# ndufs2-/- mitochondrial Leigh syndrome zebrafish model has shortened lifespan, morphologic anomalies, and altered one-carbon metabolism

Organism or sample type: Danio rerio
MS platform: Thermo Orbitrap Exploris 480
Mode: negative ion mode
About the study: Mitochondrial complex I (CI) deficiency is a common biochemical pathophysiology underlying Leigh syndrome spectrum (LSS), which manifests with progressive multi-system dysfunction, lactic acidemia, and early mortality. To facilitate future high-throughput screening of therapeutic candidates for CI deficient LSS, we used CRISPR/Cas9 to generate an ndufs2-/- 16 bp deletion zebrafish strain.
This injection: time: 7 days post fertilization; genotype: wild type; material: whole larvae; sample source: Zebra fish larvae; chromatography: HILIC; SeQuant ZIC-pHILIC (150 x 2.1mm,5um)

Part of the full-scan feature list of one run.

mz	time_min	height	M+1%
193.099	7.12	1.1e5	-
562.189	7.12	1.0e5	-
113.025	7.14	1.1e6	-
334.078	7.14	9.5e5	14
149.046	7.14	7.7e5	-
315.070	7.14	6.0e5	-
105.020	7.14	5.7e5	-
252.070	7.14	4.0e5	-
94.981	7.14	3.7e5	-
175.073	7.14	3.6e5	-
242.052	7.14	3.3e5	-
192.052	7.14	3.1e5	-
181.029	7.14	2.7e5	-
173.046	7.14	2.4e5	-
459.140	7.14	2.1e5	-
386.121	7.14	1.9e5	-
159.067	7.14	1.7e5	-
206.031	7.14	1.6e5	-
252.069	7.14	1.6e5	-
632.327	7.14	1.5e5	-
154.948	7.14	1.2e5	-
129.008	7.14	1.2e5	-
601.282	7.14	1.2e5	-
308.082	7.14	1.1e5	-
275.055	7.17	1.1e6	-
527.138	7.17	1.1e6	14
366.109	7.17	4.3e5	-
350.051	7.17	2.1e5	-
703.326	7.17	2.1e5	-
506.153	7.17	1.8e5	-
693.347	7.17	1.7e5	-
134.048	7.17	1.6e5	-
446.098	7.17	1.5e5	-
217.109	7.17	1.4e5	-
802.201	7.17	1.2e5	-
119.035	7.19	9.8e5	-
253.071	7.19	9.5e5	-
258.983	7.19	9.2e5	-
784.152	7.19	8.3e5	30
383.115	7.19	3.2e5	-
